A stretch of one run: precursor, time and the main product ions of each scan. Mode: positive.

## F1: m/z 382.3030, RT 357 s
(364.2475 100);(184.0968 99);(365.2485 38);(235.1660 25);(311.1541 22);(278.2475 21);(311.2966 20);(279.1110 20);(382.3038 20);(368.3447 19);(320.2557 17);(251.1164 16);(341.1688 15);(104.1043 13)

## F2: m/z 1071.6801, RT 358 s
(1054.4784 100);(485.2354 95);(1053.4816 74);(466.1296 74);(942.7632 52);(444.1581 47);(723.4562 46);(537.3040 44);(753.1984 40);(509.3054 37);(1052.4965 36);(1053.4174 33);(488.3029 33);(697.3004 33)

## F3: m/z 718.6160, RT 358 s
(577.5146 100);(576.5193 89);(642.2695 41);(576.4894 25);(502.2232 24);(420.1921 22);(462.2020 22);(689.3179 22);(495.3060 21);(561.3956 20);(395.3416 19);(701.4064 18);(704.3524 18);(701.3364 18)

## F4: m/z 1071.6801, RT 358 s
(1053.4969 100);(420.2117 81);(133.1017 73);(184.0650 70);(893.3874 55);(663.3141 53);(1054.4547 51);(537.2875 47);(793.4327 46);(558.2637 45);(654.2711 44);(1038.5265 43);(595.3115 40);(913.3658 37)

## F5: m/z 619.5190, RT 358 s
(619.4835 100);(619.3784 1);(619.5594 1);(619.2997 1)

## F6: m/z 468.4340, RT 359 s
(468.4401 100);(368.3516 59);(311.2934 19);(369.3558 14);(326.2214 13);(328.3216 4);(312.2980 4);(453.3067 3);(412.3800 3);(454.3501 3);(352.1948 3);(410.3168 2);(327.2179 2);(329.3244 2)

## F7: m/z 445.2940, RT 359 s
(417.3128 100);(235.1797 46);(263.1746 45);(418.3151 24);(427.2828 13);(318.2077 13);(399.3009 12);(221.1630 10);(427.3015 9);(236.1823 9);(430.2536 7);(419.3232 7);(428.2425 7);(245.1632 7)

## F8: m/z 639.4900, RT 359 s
(520.3090 100);(506.2864 99);(504.2718 60);(507.2954 50);(624.3959 49);(621.3990 38);(622.2540 36);(521.2941 34);(608.3036 31);(564.4450 30);(620.5316 29);(595.2485 29);(578.3517 28);(622.4033 28)

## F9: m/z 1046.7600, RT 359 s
(617.3078 100);(419.9867 52);(680.4023 49);(496.3372 41);(803.4136 31);(557.2849 29);(803.4507 27);(986.5734 26);(184.0744 26);(724.4178 21);(562.3544 21);(474.2208 20);(558.2495 20);(986.5216 20)

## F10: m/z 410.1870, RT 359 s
(364.3210 100);(280.2623 73);(324.2519 72);(366.3391 67);(296.2534 63);(278.2474 55);(279.1113 43);(392.3106 34);(365.3239 33);(382.3285 32);(366.3230 31);(326.2677 31);(392.3293 30);(251.1192 27)

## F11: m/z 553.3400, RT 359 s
(440.2433 100);(535.3149 89);(343.1982 79);(439.2590 62);(536.2908 58);(452.2293 53);(166.0876 51);(438.2177 49);(344.2223 48);(320.2145 47);(301.1898 47);(503.1959 46);(180.1019 45);(537.3014 45)

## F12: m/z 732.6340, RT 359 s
(184.0726 100);(86.0977 15);(185.0793 11);(125.0003 10);(186.0806 9);(408.2806 7);(184.1430 5);(184.1756 5);(271.1295 5);(576.2214 5);(573.4865 5);(715.4323 4);(428.9549 4);(341.0237 4)

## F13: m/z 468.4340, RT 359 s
(468.4395 100);(368.3513 60);(144.1018 22);(311.2951 19);(410.3315 13);(369.3490 12);(452.3323 10);(382.3252 9);(428.1662 8);(328.3167 8);(454.3447 7);(326.2180 6);(410.3086 5);(381.2992 5)

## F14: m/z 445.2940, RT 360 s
(342.2084 100);(417.3095 94);(263.1765 40);(235.1829 34);(347.2185 34);(404.2375 31);(235.1024 25);(319.2099 20);(343.1992 20);(339.1608 19);(428.2437 19);(429.3021 18);(417.3379 18);(426.2714 18)

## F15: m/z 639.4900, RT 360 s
(623.3849 100);(507.1196 77);(468.1927 56);(504.2679 56);(505.2832 52);(507.2961 51);(620.5309 50);(524.2925 49);(97.1049 47);(348.1154 45);(522.3096 45);(538.2799 44);(508.2881 42);(507.2704 39)

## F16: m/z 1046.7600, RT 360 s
(425.0923 100);(459.2367 80);(600.3405 70);(804.4322 64);(403.0729 59);(674.6886 56);(998.5695 56);(617.2968 55);(855.3634 52);(377.3212 49);(984.6086 49);(235.1032 48);(866.1421 47);(539.1648 40)

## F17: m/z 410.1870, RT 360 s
(364.3188 100);(324.2532 40);(366.3356 35);(278.2478 32);(382.3313 30);(392.3110 30);(365.3225 21);(296.2541 20);(346.3084 20);(306.2416 18);(394.3315 17);(280.2654 15);(254.1918 13);(410.1853 12)

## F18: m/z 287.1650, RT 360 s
(287.1691 100);(161.0957 30);(203.1161 27);(270.2030 17);(137.1066 16);(269.2096 15);(231.1823 14);(227.0717 12);(271.2004 12);(245.1939 12);(258.1192 12);(146.0594 11);(198.0597 11);(206.0592 11)

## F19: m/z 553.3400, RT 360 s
(536.3003 100);(439.2519 77);(356.2139 74);(535.3114 70);(166.0853 65);(537.3322 64);(275.1790 58);(512.2118 58);(180.1007 55);(301.1954 50);(440.2371 49);(535.3386 46);(435.1616 45);(440.2722 45)

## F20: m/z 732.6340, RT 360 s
(184.0730 100);(185.0757 10);(86.0964 8);(702.4378 5);(408.2815 4);(125.0028 4);(186.0767 3);(329.1080 3);(164.0734 3);(717.3951 3);(461.3712 3);(635.3033 3);(422.1863 3);(583.1655 3)

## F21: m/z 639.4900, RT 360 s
(506.2892 100);(507.2859 37);(504.2699 36);(525.3077 25);(538.2581 23);(608.2753 17);(623.3956 16);(521.3071 16);(514.3312 16);(438.1920 15);(394.3142 15);(395.2149 15);(620.3527 14);(512.2388 14)

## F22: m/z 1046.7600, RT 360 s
(451.2675 100);(556.1635 95);(384.1403 86);(535.2532 78);(184.0658 70);(496.3427 60);(184.0800 60);(244.0572 52);(680.4037 51);(870.2846 46);(860.2990 46);(945.3475 43);(970.4579 43);(1028.5367 42)

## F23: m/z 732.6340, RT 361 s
(184.0729 100);(185.0768 9);(86.0974 8);(716.4240 6);(714.3878 5);(688.3782 5);(124.9996 5);(717.4114 4);(701.4888 4);(447.1523 3);(696.5282 3);(672.1950 3);(714.4818 3);(699.3945 3)

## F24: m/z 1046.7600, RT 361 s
(496.3344 100);(987.3135 38);(584.1657 33);(1027.5398 29);(601.2449 28);(955.4339 25);(1014.5262 24);(1029.5706 24);(496.1827 24);(155.0136 23);(296.2395 23);(471.1421 23);(238.1276 22);(339.2852 21)

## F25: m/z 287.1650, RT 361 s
(273.1094 100);(241.0802 84);(234.1137 58);(272.2079 57);(269.1319 51);(174.1000 50);(189.2136 49);(269.1942 46);(235.1432 40);(161.0947 40);(109.0669 40);(227.0770 40);(131.0848 39);(185.0925 37)

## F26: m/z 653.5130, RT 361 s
(406.2684 100);(460.3925 28)

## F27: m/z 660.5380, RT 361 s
(89.0588 100);(133.0853 41);(560.2994 37);(643.4711 32);(87.0449 28);(546.2809 25);(645.3536 23);(221.1351 22);(177.1079 21);(642.3176 20);(509.3412 20);(139.0338 18);(510.3166 18);(644.3877 17)

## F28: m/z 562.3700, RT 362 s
(184.0731 100);(474.1887 30);(495.2465 17);(497.2621 11);(124.9990 10);(86.0982 8);(475.1882 8);(407.1299 5);(282.1156 4);(448.2119 4);(502.3302 4);(476.1970 4);(545.3503 4);(532.2811 4)

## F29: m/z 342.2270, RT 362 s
(296.2570 100);(278.2459 42);(297.2634 25);(328.1902 20);(301.2190 18);(303.2230 17);(261.1791 17);(303.2380 15);(324.2535 13);(279.2455 11);(325.2589 10);(301.0819 10);(243.2087 9);(280.2604 9)

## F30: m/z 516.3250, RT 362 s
(516.3295 100);(402.1913 25);(303.0850 25);(424.2070 22);(372.2220 18);(498.2537 16);(371.2212 15);(423.2262 14);(432.1791 13);(450.2011 11);(408.1878 11);(340.1873 11);(382.2068 10);(422.2234 10)

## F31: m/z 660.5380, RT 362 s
(89.0602 100);(616.4187 80);(450.1507 79);(560.2267 61);(660.5372 61);(549.3044 57);(284.1305 54);(348.0793 53);(457.3050 52);(156.0565 51);(631.2131 50);(642.2822 48);(559.3646 47);(134.1091 47)

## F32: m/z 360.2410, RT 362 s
(316.2279 100);(248.1649 37);(296.2577 25);(317.2307 25);(318.2404 17);(342.2644 17);(262.1790 16);(314.2661 14);(278.2457 13);(266.2426 8);(344.2527 8);(343.2637 7);(324.2502 6);(297.2593 5)

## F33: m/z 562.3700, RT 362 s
(184.0723 100);(474.1901 56);(562.3726 39);(497.2649 30);(495.2462 28);(407.1374 13);(475.1865 12);(469.2628 11);(496.2631 11);(478.2204 11);(544.3228 11);(86.0951 11);(505.2960 10);(288.1546 10)

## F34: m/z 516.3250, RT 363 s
(516.3303 100);(303.0847 20);(402.1940 13);(424.2093 10);(314.1408 9);(407.1916 9);(499.2819 8);(449.2118 8);(479.2681 8);(501.2635 7);(426.3163 7);(118.1211 7);(408.1904 7);(406.2180 7)

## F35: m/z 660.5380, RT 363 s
(373.1472 100);(535.3128 84);(310.0209 73);(631.2155 71);(428.2315 71);(245.1145 70);(358.2347 66);(645.3926 62);(516.2712 62);(631.4046 57);(611.2120 57);(558.2951 56);(154.0865 54);(475.2560 50)

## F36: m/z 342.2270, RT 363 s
(296.2597 100);(278.2478 54);(297.2626 34);(303.2322 28);(282.2812 22);(296.2399 20);(324.2565 13);(280.2612 10);(265.2560 10);(264.2684 9);(324.2818 9);(312.0719 8);(328.1873 8);(241.1007 7)

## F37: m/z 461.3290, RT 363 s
(247.1808 100);(443.3274 37);(429.3113 23);(248.1837 16);(444.3290 11);(411.3004 9);(177.1022 7);(430.3144 7);(245.1651 7);(383.3020 4);(176.0937 4);(412.3033 3)

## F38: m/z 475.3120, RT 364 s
(457.3069 100);(458.3083 26);(475.3160 24);(429.3121 17);(291.1702 12);(430.3146 5);(459.3089 4)

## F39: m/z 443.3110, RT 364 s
(247.1805 100);(248.1832 16);(411.2992 14);(177.1032 10);(414.3207 7);(245.1647 6);(176.0941 5);(412.3025 4);(384.2958 4);(415.3206 3);(396.3109 2)

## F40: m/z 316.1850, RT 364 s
(248.1630 100);(234.1515 42);(302.1372 26);(297.0703 22);(262.1782 18);(249.1714 18);(220.1649 15);(237.0999 15);(300.0023 14);(218.1568 14);(232.1700 13);(276.0776 12);(234.1346 12);(301.1721 11)

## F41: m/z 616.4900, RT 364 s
(301.1443 100);(556.4197 99);(296.2552 73);(570.4395 66);(278.1684 65);(598.4296 60);(458.2401 57);(599.4339 57);(598.2536 54);(557.4333 44);(452.2784 42);(264.1574 39);(601.4053 39);(599.3998 39)

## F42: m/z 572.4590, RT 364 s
(370.3604 100);(426.3162 96);(371.3616 75);(369.3533 66);(259.1324 50);(427.3190 49);(298.1389 41);(196.0962 41);(533.3687 35);(368.3503 31);(456.2339 30);(358.2401 26);(514.3399 25);(81.0708 24)

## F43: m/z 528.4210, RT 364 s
(276.2673 100);(510.4643 66);(511.4672 30);(89.0594 27);(482.4664 25);(277.2737 24);(472.3634 18);(412.3448 17);(252.2371 17);(511.3865 14);(259.2373 12);(133.0944 12);(483.4754 12);(395.2305 10)

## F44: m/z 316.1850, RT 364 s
(234.1503 100);(248.1666 26);(218.1520 25);(262.1801 17);(235.0257 16);(177.1246 16);(191.1493 16);(83.0852 15);(216.1406 15);(236.1610 14);(299.1308 12);(246.1731 12);(301.1396 12);(202.1551 11)

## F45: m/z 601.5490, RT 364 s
(265.2535 100);(423.2703 89);(95.0862 86);(586.3737 83);(121.1022 71);(135.1163 70);(441.2805 61);(568.3688 55);(246.1134 52);(556.3618 47);(560.2988 44);(486.2050 44);(305.2055 43);(107.0849 41)

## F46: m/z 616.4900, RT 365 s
(556.4238 100);(571.4382 59);(600.3657 47);(366.3630 43);(286.0320 37);(557.4276 34);(575.3160 33);(570.4394 32);(486.1994 32);(598.4280 30);(457.2259 27);(552.4315 26);(278.1723 25);(555.2779 25)

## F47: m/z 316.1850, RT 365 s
(234.1477 100);(248.1611 39);(218.1567 38);(164.0722 27);(247.1758 26);(236.1567 25);(218.1455 25);(316.1897 24);(235.1507 23);(232.1701 23);(136.0768 21);(299.1302 19);(304.0591 18);(235.0813 13)

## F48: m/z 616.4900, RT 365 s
(556.4193 100);(570.4390 75);(557.4272 67);(534.2532 66);(598.4299 56);(600.4808 47);(601.4099 46);(287.0349 46);(301.0314 42);(314.2070 42);(482.1625 39);(215.1854 38);(288.1547 36);(599.4386 36)

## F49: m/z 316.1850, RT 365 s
(234.1478 100);(218.1533 38);(236.1670 29);(248.1610 28);(262.1811 26);(302.1360 19);(136.0768 16);(244.1962 16);(121.0991 16);(164.0678 15);(235.0242 13);(235.1456 12);(154.0845 11);(245.0452 10)

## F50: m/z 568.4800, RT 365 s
(368.3533 100);(369.3562 24);(311.2951 13);(123.1174 5);(394.3674 4);(370.3593 3);(312.2979 3)

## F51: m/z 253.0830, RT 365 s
(211.0872 100);(212.0897 14);(220.0999 14);(235.1231 12);(169.0763 8);(193.0763 6)

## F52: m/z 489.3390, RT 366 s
(489.3403 100);(434.1606 6);(437.1833 2);(449.1807 2);(450.1874 2);(435.1617 2);(428.3376 1);(396.2328 1);(450.2103 1);(394.1277 1);(438.3037 1);(395.1295 1);(378.2195 1);(380.1164 1)

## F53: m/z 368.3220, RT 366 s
(311.2942 100);(312.2987 21);(102.0928 9);(340.2120 3);(84.0802 2)

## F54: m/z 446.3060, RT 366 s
(445.3138 100);(446.3175 30);(446.3802 27);(446.2503 1);(445.3722 1);(446.2001 1)

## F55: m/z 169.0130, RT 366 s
(167.0733 100)

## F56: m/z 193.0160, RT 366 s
(167.0651 100);(151.0542 88);(178.0793 56);(166.0671 47);(140.0495 46);(165.0667 41);(152.0528 38);(166.0548 37);(191.0840 35);(181.1016 32);(179.0874 28);(180.0927 26);(116.9379 26)

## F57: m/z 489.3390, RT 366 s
(489.3396 100);(434.1567 19);(449.1833 9);(450.1863 8);(437.1831 5);(435.1668 5);(428.3372 4);(402.2642 4);(379.1035 4);(430.2450 3);(429.3287 3);(396.2367 3);(394.1324 3);(382.3295 2)

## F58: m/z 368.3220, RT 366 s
(311.2939 100);(312.2993 32);(102.0926 16);(352.3583 9);(271.1403 6);(352.2333 5);(188.1409 4);(312.1548 4);(267.0973 4);(313.2996 3);(308.2919 3);(168.0974 3);(255.0631 3);(329.0798 3)

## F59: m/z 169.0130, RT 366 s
(115.0545 100);(127.0534 94);(167.0809 91);(141.0569 78);(143.0753 64);(142.0635 58);(167.0689 46);(141.0712 37);(117.0597 35);(128.0611 33);(153.0681 30)

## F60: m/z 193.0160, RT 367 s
(151.0555 100);(179.0905 33);(167.0611 32);(165.0685 30);(191.0847 28);(140.0507 25);(180.0909 23);(162.0893 22);(178.0887 20);(167.0851 14);(168.0647 12);(177.0705 12);(166.0776 10);(178.0717 10)

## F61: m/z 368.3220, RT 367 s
(311.2935 100);(312.3021 16);(145.0652 13);(340.1225 13);(309.1129 8);(247.0553 8);(339.3843 7);(324.3591 7);(256.1336 7);(189.0853 7);(315.1140 6);(102.0885 6);(250.1133 6);(168.1034 6)

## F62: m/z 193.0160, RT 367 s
(151.0548 100);(178.0769 34);(167.0613 30);(179.0934 18);(180.0914 17);(140.0461 17);(165.0704 15);(152.0597 14);(162.0913 13);(154.0690 11);(168.0751 11);(169.0663 10);(174.0923 9);(166.0743 8)

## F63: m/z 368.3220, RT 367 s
(311.2919 100);(312.3030 18);(312.2894 15);(269.0866 11);(258.1107 11);(309.1427 10);(314.0942 9);(252.1757 9);(191.0563 9);(279.1642 9);(296.2569 9);(329.1693 8);(284.2968 8);(313.1064 7)

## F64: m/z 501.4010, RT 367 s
(236.1500 100);(501.3988 78);(482.3849 73);(483.3882 38);(237.1529 14);(484.3907 7);(144.1023 4);(236.2794 2)

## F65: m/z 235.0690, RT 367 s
(220.0993 100);(206.0829 71);(221.1015 17);(207.0890 11);(219.0884 9);(131.0707 8);(179.1061 5)

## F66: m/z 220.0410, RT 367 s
(218.0813 100);(195.0899 90);(167.0603 86)

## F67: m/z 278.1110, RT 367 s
(260.1486 100);(236.1494 55);(144.1012 32);(201.0466 15);(261.1556 15);(235.1661 15);(237.1523 5);(133.1018 4);(221.1577 4);(173.0767 3);(107.0867 3);(222.0773 3);(241.1985 3);(145.1059 3)

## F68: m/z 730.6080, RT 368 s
(184.0735 100);(86.0981 12);(185.0780 9);(125.0016 7);(557.3408 4);(184.1541 3);(274.1027 2);(416.2701 2);(436.1662 2);(568.2691 2)

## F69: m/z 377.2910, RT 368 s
(362.2349 100);(293.2226 66);(168.1021 47);(237.1670 44);(295.2395 40);(360.2200 40);(294.2270 38);(166.0888 37);(175.1462 37);(253.1972 33);(239.1848 29);(251.1772 28);(276.1492 28);(199.1471 28)

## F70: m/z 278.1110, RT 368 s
(260.1480 100);(201.0481 64);(236.1482 55);(261.1516 32);(144.1041 20);(145.1054 18);(241.1198 13);(202.0451 13);(250.1720 12);(147.1170 11);(237.0971 9);(167.0644 8);(159.1128 8);(260.2068 8)

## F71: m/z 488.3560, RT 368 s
(428.3362 100);(488.3584 58);(442.3528 43);(342.2659 38);(429.3379 37);(470.3490 31);(382.3278 27);(424.3423 16);(410.3280 15);(296.2554 15);(443.3516 13);(432.1462 11);(364.3162 9);(382.3465 8)

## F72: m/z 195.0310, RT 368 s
(169.1031 100);(153.0718 77);(165.0744 67);(153.0605 59);(167.0858 58);(166.0729 51);(140.0474 40);(151.0658 39);(180.0941 39);(155.0816 38);(178.0916 36);(141.0670 35);(168.0856 25);(177.1761 25)

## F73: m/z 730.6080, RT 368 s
(184.0736 100);(86.0978 7);(125.0017 6);(185.0738 4);(300.2876 2)

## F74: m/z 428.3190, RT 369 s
(413.3151 100);(409.2856 51);(410.2860 21);(414.3184 15);(412.3777 14);(370.3648 14);(342.2622 10);(296.2573 7);(410.2295 7);(156.1038 6);(278.2469 5);(411.2958 5);(190.0828 5);(371.3727 5)

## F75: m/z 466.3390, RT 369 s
(466.3446 100);(437.1431 5);(368.1527 4);(447.2449 4);(451.2824 3);(449.2661 3);(448.2155 3);(425.3170 2);(410.3227 2);(368.3378 2);(146.1026 2);(375.1830 2);(104.1057 2);(239.1457 2)

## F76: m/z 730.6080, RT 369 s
(184.0730 100);(86.0968 9);(185.0759 5);(124.9987 3)

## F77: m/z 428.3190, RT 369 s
(413.3159 100);(414.3217 15);(409.2846 14);(342.2636 8);(278.2459 6);(247.1777 6);(156.1024 6);(110.0958 5);(370.3656 5);(296.2549 5);(266.2460 4);(410.2834 3);(297.2582 3);(414.3018 3)

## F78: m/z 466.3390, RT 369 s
(466.3440 100);(231.0964 5);(368.3530 5);(184.0729 5);(271.1358 4);(423.4323 4);(287.0704 4);(336.1044 4);(437.2649 3);(451.2903 3);(424.2697 3);(257.1167 3);(369.1692 3);(450.3351 3)

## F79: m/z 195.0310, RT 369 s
(179.0835 100);(169.0997 80);(165.0702 79);(180.0953 71);(182.1067 48);(155.0889 47);(181.0961 44);(141.0714 25);(169.0620 23);(156.0911 21);(182.0729 20);(153.0689 18);(91.0572 16);(114.9790 16)

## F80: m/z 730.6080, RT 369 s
(184.0736 100);(86.0962 8);(185.0801 5);(125.0005 4)

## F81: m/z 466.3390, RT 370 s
(466.3439 100);(231.1047 10);(273.1486 7);(228.0840 7);(451.2856 6);(271.1295 5);(203.1027 5);(121.1003 5);(449.2139 5);(423.4198 4);(283.1157 4);(434.1971 4);(450.2741 4);(340.3198 4)

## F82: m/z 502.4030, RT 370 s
(483.3881 100);(236.1495 72);(502.4000 62);(237.1530 46);(484.3907 28);(238.1553 7);(144.1023 4);(485.3912 3);(445.2723 3)

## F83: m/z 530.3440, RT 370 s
(136.0620 100);(530.3362 47);(511.4712 7);(137.0647 6);(470.3448 5);(464.2053 4);(438.2324 4);(276.2709 3);(277.2661 3);(420.2067 3);(513.3554 3);(512.2602 3);(463.2221 3);(514.2584 2)

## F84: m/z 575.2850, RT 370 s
(180.0873 100);(474.1863 60);(247.1809 54);(488.2035 50);(443.3238 29);(489.2075 20);(475.1883 14);(490.2120 14);(181.0898 11);(556.5076 11);(546.3602 11);(542.3000 11);(559.3804 11);(162.0763 10)

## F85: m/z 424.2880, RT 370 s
(342.2641 100);(405.3543 90);(396.3135 65);(296.2582 54);(278.2506 46);(156.0996 41);(393.3522 38);(324.2543 30);(266.2489 26);(378.2974 25);(382.3318 24);(406.3595 20);(407.2937 19);(345.3356 19)

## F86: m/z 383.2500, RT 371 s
(351.2493 100);(277.2154 28);(358.2761 27);(352.2511 15);(319.1445 11);(296.2585 10);(352.3214 10);(321.2445 9);(364.3244 8);(364.2474 8);(320.2571 8);(368.1803 8);(368.2545 8);(311.2922 8)

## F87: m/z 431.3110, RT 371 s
(413.3145 100);(414.3197 22);(392.2398 17);(364.1587 16);(388.2857 10);(370.3586 9);(219.1808 8);(404.2048 8);(193.0835 8);(341.2066 8);(388.3175 8);(297.1288 8);(258.1062 8);(365.1614 8)

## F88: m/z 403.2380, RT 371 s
(386.2683 100);(344.3308 26);(371.2349 20);(387.2716 17);(358.2726 14);(384.2737 11);(388.2811 11);(265.1580 8);(376.2832 8);(224.1680 7);(359.2842 7);(320.2623 7);(385.2762 5);(249.1622 5)

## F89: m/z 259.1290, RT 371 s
(176.1381 100);(245.1314 93);(216.0968 58);(245.0880 49);(232.1223 44);(117.0726 38);(241.0485 36);(218.1143 36);(243.1193 35);(169.0916 34);(202.0661 32);(217.1419 32);(232.2706 32);(175.0776 29)

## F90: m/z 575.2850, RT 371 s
(180.0879 100);(474.1890 24);(162.0774 15);(181.0888 11);(488.2034 9);(475.1939 9);(490.2164 6);(542.3071 5);(556.5076 5);(247.1841 3);(543.3104 3);(476.1982 3);(298.1406 3);(557.5110 3)

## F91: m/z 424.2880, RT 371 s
(405.3540 100);(396.3108 82);(342.2620 54);(296.2572 45);(393.3567 37);(156.1012 33);(278.2459 30);(324.2510 29);(406.3600 24);(378.2986 23);(397.3133 20);(345.3344 19);(363.3512 16);(170.0835 15)

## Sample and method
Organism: Lecanicillium psalliotae
Mass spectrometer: Xevo TQ MS
Strain: H35
Medium: brown rice
Study: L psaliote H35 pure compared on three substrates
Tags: Hyperparasite fungi
